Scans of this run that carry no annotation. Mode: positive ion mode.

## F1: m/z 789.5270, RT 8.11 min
picco 413.2650: 100; picco 399.2480: 45; picco 184.0726: 34; picco 395.3116: 34; picco 414.2659: 27; picco 396.3126: 16; picco 400.2519: 12; picco 401.2843: 7; picco 397.3133: 7; picco 403.2958: 6; picco 301.1393: 5; picco 415.2718: 5; picco 411.2499: 4

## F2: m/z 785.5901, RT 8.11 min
picco 395.3096: 100; picco 413.2633: 87; picco 184.0748: 38; picco 399.2461: 33; picco 396.3103: 26; picco 414.2685: 21; picco 393.2949: 20; picco 394.3014: 7; picco 411.2525: 6; picco 391.2973: 6; picco 397.3103: 6; picco 415.2821: 5; picco 401.3347: 4

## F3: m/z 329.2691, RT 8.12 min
picco 184.0742: 100; picco 236.2344: 40; picco 208.2038: 20; picco 327.3488: 13; picco 237.2404: 10; picco 125.0059: 7; picco 185.0813: 6; picco 326.3376: 6; picco 327.0836: 6; picco 286.2724: 4; picco 257.2668: 4; picco 153.0745: 4; picco 256.2493: 4

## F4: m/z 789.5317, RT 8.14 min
picco 413.2636: 100; picco 184.0743: 75; picco 393.2966: 54; picco 399.2495: 37; picco 395.3070: 33; picco 414.2684: 30; picco 394.3012: 28; picco 401.2837: 13; picco 396.3145: 11; picco 400.2504: 11; picco 415.2742: 11; picco 403.2953: 7; picco 417.3081: 6; picco 411.2502: 6

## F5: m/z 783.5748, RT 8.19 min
picco 413.2642: 100; picco 393.2965: 99; picco 414.2674: 26; picco 395.3079: 24; picco 394.2994: 22; picco 301.1406: 11; picco 391.2982: 8; picco 184.0727: 6

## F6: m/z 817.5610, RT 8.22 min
picco 413.2654: 100; picco 184.0739: 58; picco 427.2796: 52; picco 414.2687: 26; picco 425.3384: 11; picco 428.2872: 11; picco 301.1425: 9; picco 425.2801: 8; picco 415.2690: 6; picco 426.3442: 5; picco 185.0750: 5; picco 817.5682: 4; picco 429.2893: 4

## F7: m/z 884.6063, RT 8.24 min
picco 884.6044: 100; picco 495.2968: 14; picco 722.5542: 8; picco 413.2624: 8; picco 184.0744: 5; picco 496.3061: 5; picco 491.3705: 4; picco 723.5338: 3; picco 495.3698: 3; picco 414.2629: 2; picco 365.0998: 2; picco 490.3565: 2; picco 492.3737: 2; picco 493.3223: 2

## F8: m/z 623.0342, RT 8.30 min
picco 623.0330: 100; picco 540.0034: 91; picco 477.9850: 46; picco 558.0204: 43; picco 475.9926: 26; picco 455.9837: 24; picco 331.9503: 23; picco 415.9722: 23; picco 413.9786: 23; picco 393.9690: 21; picco 541.0001: 16; picco 621.4550: 14; picco 184.0723: 14; picco 620.4833: 12

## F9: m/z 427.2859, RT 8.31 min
picco 425.2705: 100; picco 425.3440: 76; picco 389.2882: 70; picco 95.0908: 45; picco 135.1215: 42; picco 409.3500: 40; picco 147.1120: 39; picco 149.1349: 39; picco 315.1583: 39; picco 109.1032: 37; picco 425.1812: 36; picco 171.0089: 35; picco 184.0711: 35; picco 207.1724: 32

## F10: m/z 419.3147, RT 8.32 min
picco 417.3150: 100; picco 149.0248: 62; picco 321.1383: 18; picco 379.2982: 17; picco 150.0328: 13; picco 175.0577: 12; picco 163.1471: 11; picco 417.4255: 10; picco 377.2848: 9; picco 177.0778: 9; picco 153.0912: 9; picco 221.0561: 9; picco 380.3188: 8; picco 397.3156: 8

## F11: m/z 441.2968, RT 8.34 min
picco 441.2972: 100; picco 403.3046: 19; picco 439.2968: 17; picco 439.3342: 10; picco 403.2566: 9; picco 401.2886: 9; picco 315.1649: 7; picco 184.0708: 6; picco 421.3098: 6; picco 135.1201: 4; picco 229.1997: 4; picco 185.1203: 4; picco 422.3633: 4; picco 439.4091: 4

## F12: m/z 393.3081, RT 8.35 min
picco 149.0235: 100; picco 393.3131: 39; picco 391.2998: 27; picco 109.1073: 12; picco 150.0304: 11; picco 142.9409: 11; picco 167.0338: 11; picco 121.0289: 10; picco 391.2599: 9; picco 149.1338: 9; picco 163.1458: 9; picco 177.1629: 8; picco 121.1034: 8; picco 135.1168: 7

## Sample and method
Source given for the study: animalia
MS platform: maXis
Preparation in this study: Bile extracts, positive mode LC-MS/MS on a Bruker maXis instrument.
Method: positive mode LC-MS/MS, maXis
Material: bile
Dataset: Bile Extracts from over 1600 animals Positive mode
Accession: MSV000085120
